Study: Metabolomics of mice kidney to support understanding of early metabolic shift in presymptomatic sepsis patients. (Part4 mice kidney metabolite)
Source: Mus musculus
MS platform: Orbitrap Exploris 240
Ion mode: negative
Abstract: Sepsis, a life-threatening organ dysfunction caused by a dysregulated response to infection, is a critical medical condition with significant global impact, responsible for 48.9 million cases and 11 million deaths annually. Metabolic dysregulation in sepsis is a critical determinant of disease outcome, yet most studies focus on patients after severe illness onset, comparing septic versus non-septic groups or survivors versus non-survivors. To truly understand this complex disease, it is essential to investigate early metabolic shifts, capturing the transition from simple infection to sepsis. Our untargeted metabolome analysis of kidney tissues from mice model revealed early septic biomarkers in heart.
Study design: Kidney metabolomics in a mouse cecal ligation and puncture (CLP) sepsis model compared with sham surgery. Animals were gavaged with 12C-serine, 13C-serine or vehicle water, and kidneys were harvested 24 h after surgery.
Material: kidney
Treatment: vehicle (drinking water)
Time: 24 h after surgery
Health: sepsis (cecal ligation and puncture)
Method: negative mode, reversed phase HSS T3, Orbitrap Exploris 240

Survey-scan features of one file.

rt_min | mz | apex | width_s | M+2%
8.95 | 311.169 | 3.9e6 | 7 | 4
8.95 | 532.020 | 1.6e6 | 3 | 23
8.95 | 129.936 | 1.6e6 | 30 | -
8.95 | 521.991 | 7.8e5 | 3 | 53
8.96 | 145.931 | 2.4e6 | 28 | -
9.04 | 353.200 | 1.5e6 | 3 | 4
9.09 | 436.132 | 9.0e5 | 4 | 28
9.09 | 446.161 | 7.6e5 | 4 | 4
9.09 | 472.109 | 5.4e5 | 5 | 67
9.16 | 421.227 | 4.0e6 | 4 | 3
9.18 | 397.227 | 9.7e5 | 4 | 5
9.25 | 441.253 | 6.0e5 | 4 | -
9.26 | 398.072 | 5.5e5 | 4 | 59
9.33 | 145.931 | 2.3e6 | 5 | -
9.39 | 293.179 | 1.3e6 | 4 | 5
9.42 | 325.184 | 4.5e6 | 7 | 4
9.49 | 145.931 | 2.5e6 | 7 | -
9.63 | 145.931 | 2.5e6 | 9 | -
9.63 | 125.873 | 1.5e6 | 64 | -
9.69 | 145.931 | 2.6e6 | 20 | -
9.78 | 100.934 | 4.9e6 | 100 | -
10.00 | 339.200 | 1.7e6 | 7 | 4
10.04 | 564.331 | 7.2e5 | 4 | 8
10.05 | 68.996 | 1.4e6 | 192 | -
10.05 | 328.098 | 5.9e5 | 4 | -
10.11 | 129.936 | 1.6e6 | 85 | -
10.39 | 125.873 | 1.6e6 | 45 | -
10.45 | 145.931 | 2.7e6 | 28 | -
10.58 | 145.931 | 2.7e6 | 16 | -
10.60 | 100.934 | 3.5e6 | 16 | -
10.91 | 145.931 | 2.7e6 | 12 | -
11.23 | 125.873 | 1.5e6 | 44 | -
11.50 | 125.873 | 1.6e6 | 30 | -
11.61 | 100.934 | 5.1e6 | 84 | -
11.61 | 85.947 | 5.8e5 | 227 | -
11.69 | 145.931 | 3.0e6 | 69 | -
11.78 | 101.934 | 5.8e5 | 209 | -
12.12 | 145.931 | 2.7e6 | 3 | -
12.19 | 125.873 | 1.6e6 | 21 | -
12.25 | 145.931 | 2.8e6 | 8 | -
12.25 | 127.870 | 1.1e6 | 326 | -
12.30 | 145.931 | 2.8e6 | 10 | -
12.53 | 145.931 | 2.9e6 | 10 | -
12.63 | 145.931 | 2.9e6 | 16 | -
13.03 | 454.135 | 7.7e5 | 7 | 60
13.03 | 464.164 | 5.6e5 | 7 | 32
13.46 | 145.931 | 3.1e6 | 37 | -
13.58 | 145.931 | 2.9e6 | 9 | -
13.96 | 145.931 | 3.1e6 | 27 | -
14.42 | 145.931 | 3.0e6 | 30 | -
14.43 | 412.192 | 1.4e6 | 11 | 5
14.44 | 100.934 | 5.6e6 | 153 | -
14.65 | 145.931 | 2.7e6 | 4 | -
14.69 | 145.931 | 2.9e6 | 5 | -
14.76 | 100.934 | 4.1e6 | 5 | -
14.90 | 145.931 | 2.7e6 | 7 | -
